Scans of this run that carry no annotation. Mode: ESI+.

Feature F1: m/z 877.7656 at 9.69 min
<peaks>
> (104.939,24)
> (169.944,24)
> (180.111,24)
> (207.774,24)
> (237.083,24)
> (307.296,24)
> (345.136,24)
> (346.359,12)
> (346.854,12)
> (348.788,12)
> (391.184,24)
> (395.683,24)
> (531.559,24)
> (577.548,36)
> (578.562,48)
> (603.543,24)
> (604.551,36)
> (656.126,24)
> (716.548,24)
> (781.979,24)
> (823.861,24)
> (877.768,100)
</peaks>

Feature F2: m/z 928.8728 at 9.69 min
<peaks>
> (266.993,52)
> (269.085,52)
> (270.181,52)
> (270.928,52)
> (272.965,52)
> (273.229,52)
> (273.843,52)
> (291.189,100)
> (381.859,100)
> (490.153,100)
> (496.866,100)
> (561.154,100)
> (579.739,100)
> (595.909,100)
> (621.174,100)
> (701.743,100)
> (716.149,100)
> (747.497,100)
> (795.283,100)
> (819.594,100)
> (838.955,100)
> (867.038,100)
</peaks>

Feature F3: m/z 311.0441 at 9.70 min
<peaks>
> (83.050,14)
> (88.045,14)
> (119.017,14)
> (128.074,21)
> (137.103,14)
> (143.847,7)
> (147.074,7)
> (148.037,7)
> (149.956,7)
> (150.972,7)
> (152.079,7)
> (156.077,14)
> (158.145,7)
> (158.984,7)
> (181.054,14)
> (223.991,100)
> (234.807,14)
> (237.122,14)
> (250.994,27)
> (251.988,14)
> (254.143,14)
> (277.895,14)
</peaks>

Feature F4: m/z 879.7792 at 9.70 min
<peaks>
> (130.004,13)
> (212.222,13)
> (220.221,13)
> (325.095,7)
> (331.061,7)
> (334.188,7)
> (334.764,7)
> (339.183,7)
> (339.683,7)
> (345.977,7)
> (492.318,13)
> (508.613,13)
> (535.461,13)
> (578.531,13)
> (579.563,13)
> (592.501,13)
> (712.795,13)
> (713.853,13)
> (834.743,13)
> (845.432,13)
> (866.247,13)
> (879.784,100)
</peaks>

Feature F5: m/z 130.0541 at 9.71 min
<peaks>
> (41.045,33)
> (48.042,29)
> (48.940,33)
> (49.955,29)
> (50.918,29)
> (54.004,33)
> (56.050,67)
> (57.073,67)
> (58.020,29)
> (58.906,29)
> (59.050,29)
> (60.061,29)
> (63.948,29)
> (65.040,29)
> (68.970,29)
> (70.066,100)
> (70.960,29)
> (72.095,29)
> (73.071,29)
> (83.057,29)
> (84.084,67)
> (114.051,33)
</peaks>

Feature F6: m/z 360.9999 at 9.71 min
<peaks>
> (68.996,50)
> (86.096,50)
> (98.985,50)
> (102.968,50)
> (125.890,50)
> (132.989,50)
> (139.153,50)
> (141.029,50)
> (148.059,50)
> (171.117,50)
> (185.900,50)
> (192.927,50)
> (195.084,50)
> (197.820,50)
> (202.820,50)
> (227.174,50)
> (242.790,100)
> (243.893,50)
> (255.096,50)
> (270.093,50)
> (278.207,50)
> (278.913,50)
</peaks>

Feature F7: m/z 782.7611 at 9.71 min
<peaks>
> (55.073,100)
> (134.877,50)
> (135.899,50)
> (150.111,50)
> (153.032,50)
> (157.859,50)
> (201.148,50)
> (214.212,50)
> (225.807,50)
> (236.773,50)
> (240.072,50)
> (265.842,50)
> (270.819,50)
> (275.245,50)
> (281.065,50)
> (290.149,50)
> (297.060,50)
> (304.950,50)
> (310.027,50)
> (322.384,50)
> (325.865,50)
> (537.488,100)
</peaks>

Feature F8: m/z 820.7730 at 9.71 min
<peaks>
> (144.191,33)
> (160.097,33)
> (175.956,33)
> (182.879,33)
> (193.206,33)
> (277.298,33)
> (285.770,33)
> (295.183,33)
> (295.758,33)
> (313.195,33)
> (315.013,33)
> (323.730,33)
> (326.977,33)
> (343.879,33)
> (412.126,33)
> (413.897,33)
> (414.143,33)
> (419.016,33)
> (441.062,33)
> (521.475,67)
> (549.503,100)
> (721.167,67)
</peaks>

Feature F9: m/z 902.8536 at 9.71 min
<peaks>
> (160.109,13)
> (167.131,13)
> (184.218,13)
> (202.244,13)
> (206.865,13)
> (207.037,13)
> (208.853,13)
> (212.238,13)
> (232.895,13)
> (236.741,13)
> (249.822,13)
> (301.870,13)
> (310.153,13)
> (311.039,13)
> (395.362,13)
> (442.010,13)
> (443.219,13)
> (451.231,13)
> (455.729,13)
> (456.801,13)
> (603.546,100)
> (885.822,26)
</peaks>

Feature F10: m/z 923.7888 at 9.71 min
<peaks>
> (182.930,15)
> (220.803,15)
> (222.091,31)
> (244.040,31)
> (339.662,15)
> (340.652,15)
> (345.355,15)
> (349.746,15)
> (351.910,15)
> (356.738,15)
> (357.968,15)
> (383.762,15)
> (400.714,15)
> (409.309,15)
> (429.775,15)
> (435.196,15)
> (570.353,31)
> (603.570,61)
> (660.806,31)
> (902.881,31)
> (905.763,31)
> (923.798,100)
</peaks>

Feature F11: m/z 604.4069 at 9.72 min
<peaks>
> (143.843,50)
> (152.138,50)
> (168.854,50)
> (177.132,50)
> (178.174,50)
> (197.913,50)
> (226.956,50)
> (240.268,100)
> (245.077,50)
> (254.226,50)
> (257.070,50)
> (262.728,50)
> (263.183,50)
> (268.177,50)
> (277.174,50)
> (284.240,50)
> (293.094,50)
> (294.035,50)
> (294.891,50)
> (305.996,50)
> (355.399,100)
> (542.806,100)
</peaks>

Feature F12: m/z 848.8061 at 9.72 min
<peaks>
> (177.134,33)
> (199.248,33)
> (205.062,33)
> (210.171,33)
> (235.031,33)
> (247.176,33)
> (248.006,33)
> (253.064,33)
> (255.965,33)
> (297.125,67)
> (310.093,33)
> (402.108,67)
> (416.477,33)
> (422.421,33)
> (425.175,33)
> (443.974,33)
> (496.261,67)
> (549.506,100)
> (551.527,67)
> (575.523,100)
> (577.578,67)
> (812.861,67)
</peaks>

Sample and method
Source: Homo sapiens
MS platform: ABI Sciex 6600 TripleTOF
This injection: genotype: YEATS4 knockdown; strain: MCF-7; material: breast cancer cells; chromatography: Reversed phase; ACQUITY UPLC BEH Amide (100 x 2.1mm,1.7um); sample source: MCF-7 cell
Study: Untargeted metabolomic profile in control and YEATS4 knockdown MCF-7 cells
